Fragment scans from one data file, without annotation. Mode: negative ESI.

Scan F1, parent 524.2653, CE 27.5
113.8502	73
135.1436	89
136.9417	77
154.8383	84
191.2141	77
229.1706	100
245.9466	74

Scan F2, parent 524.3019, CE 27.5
52.0772	79
53.9570	88
70.9071	88
312.2389	100

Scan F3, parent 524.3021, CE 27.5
62.6079	70
75.2820	88
91.1813	68
92.1240	82
138.8879	100
187.2161	75

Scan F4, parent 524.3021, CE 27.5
69.0791	100
149.0694	11
203.0177	12
226.2259	12
316.9662	14

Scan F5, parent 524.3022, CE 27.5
222.0634	97
228.1187	88
318.7964	90
478.5645	100

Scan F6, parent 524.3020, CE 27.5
52.0327	84
144.0907	90
167.9689	100
246.0060	96

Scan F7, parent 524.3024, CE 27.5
59.0139	44
88.0166	42
113.0612	60
227.1120	47
229.2461	57
359.4303	45
480.3197	100
481.2585	72

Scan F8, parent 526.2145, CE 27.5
59.0138	3
61.9883	100
71.0140	3
332.1786	2
333.1820	2
334.1852	3
466.2271	2

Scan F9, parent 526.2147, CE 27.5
61.9883	100
149.0245	3
166.0639	2
526.2168	2

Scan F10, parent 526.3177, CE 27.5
61.9881	88
136.9485	61
153.0563	61
171.0692	62
213.1448	59
229.2780	73
487.4100	71
508.3118	100
520.6213	60
521.8525	60

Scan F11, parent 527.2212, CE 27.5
102.9674	21
110.1297	21
233.1547	29
291.1956	23
406.3392	23
527.2184	100

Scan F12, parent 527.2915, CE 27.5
59.0136	2
69.0311	8
94.9252	1
114.8427	1
122.9551	1
226.8604	1
272.7899	1
469.3325	43
470.3371	5
527.2906	100

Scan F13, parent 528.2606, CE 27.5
69.0818	100
90.0628	10
182.3769	10
405.5796	10
499.6040	11

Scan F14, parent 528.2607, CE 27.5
97.0380	83
266.1083	86
457.4236	75
481.8790	83
507.7870	96
516.4988	100

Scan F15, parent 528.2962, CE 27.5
61.9882	99
324.2679	82
325.6887	100
380.0448	75
401.9183	68
524.9995	78

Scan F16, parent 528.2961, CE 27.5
61.9881	75
71.3224	100
77.4395	61
216.8464	75
393.9837	63

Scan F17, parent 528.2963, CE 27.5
136.0339	31
140.0338	32
152.9957	34
228.2041	33
235.0831	33
277.2179	49
283.1342	100

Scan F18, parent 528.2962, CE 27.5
61.9882	99
324.2679	82
325.6887	100
380.0448	75
401.9183	68
524.9995	78

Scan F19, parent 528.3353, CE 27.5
59.0137	56
78.8866	45
180.9275	43
468.3213	100
471.4412	43

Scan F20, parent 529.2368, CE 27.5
50.9522	10
66.9728	12
68.9995	100
85.1015	10
99.0459	10
130.8605	11
293.2131	18
378.2527	12
467.2800	25
529.2333	25

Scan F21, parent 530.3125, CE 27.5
61.9883	100
62.0289	10
147.9565	11
219.9476	10
407.8493	10

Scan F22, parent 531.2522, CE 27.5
51.3361	13
54.1938	14
61.6248	13
69.1064	100
69.1105	30
87.1730	12
87.3754	14
293.8398	17
531.2546	51

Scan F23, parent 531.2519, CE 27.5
59.0137	100
229.1346	30
241.8503	33
462.9425	32

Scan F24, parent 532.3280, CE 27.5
61.0521	11
61.9885	14
68.9931	100
87.9390	11
90.9565	11
98.8746	14
142.1392	12
239.2957	12
442.0131	14

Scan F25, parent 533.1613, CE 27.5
59.0138	9
69.0967	3
78.9590	31
152.9959	7
178.8843	7
179.8926	4
180.9000	7
196.8949	100
197.8953	4
533.1628	6

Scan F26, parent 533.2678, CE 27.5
50.9813	59
55.9435	59
59.0139	100
61.9883	86
218.0397	49
344.0386	57

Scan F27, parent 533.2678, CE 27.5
56.9832	30
59.0139	45
69.9223	100
90.0289	35
111.9919	30
119.9305	30
160.8426	100
233.9125	31
265.2808	34
489.3200	86

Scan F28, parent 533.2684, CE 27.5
59.0138	100
60.9791	44
61.9882	81
83.0499	43
89.0245	48
332.0495	45
413.2691	47
430.2733	51
431.2709	68
501.5194	45

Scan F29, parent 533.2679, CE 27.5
59.0137	17
61.9885	13
78.9592	72
145.9753	12
196.8945	49
255.2331	100
256.2373	98
452.2788	27
481.3132	70
503.3382	12

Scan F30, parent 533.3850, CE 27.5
59.0138	41
78.9591	24
152.9961	7
161.0249	6
178.8845	5
179.8924	5
180.9002	6
196.8950	100
197.8954	6

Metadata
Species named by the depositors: Schisandra chinensis
MS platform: Q Exactive
Dataset: Reference metabolome of Schisandra chinensis, several tissues, redundant spectra removed
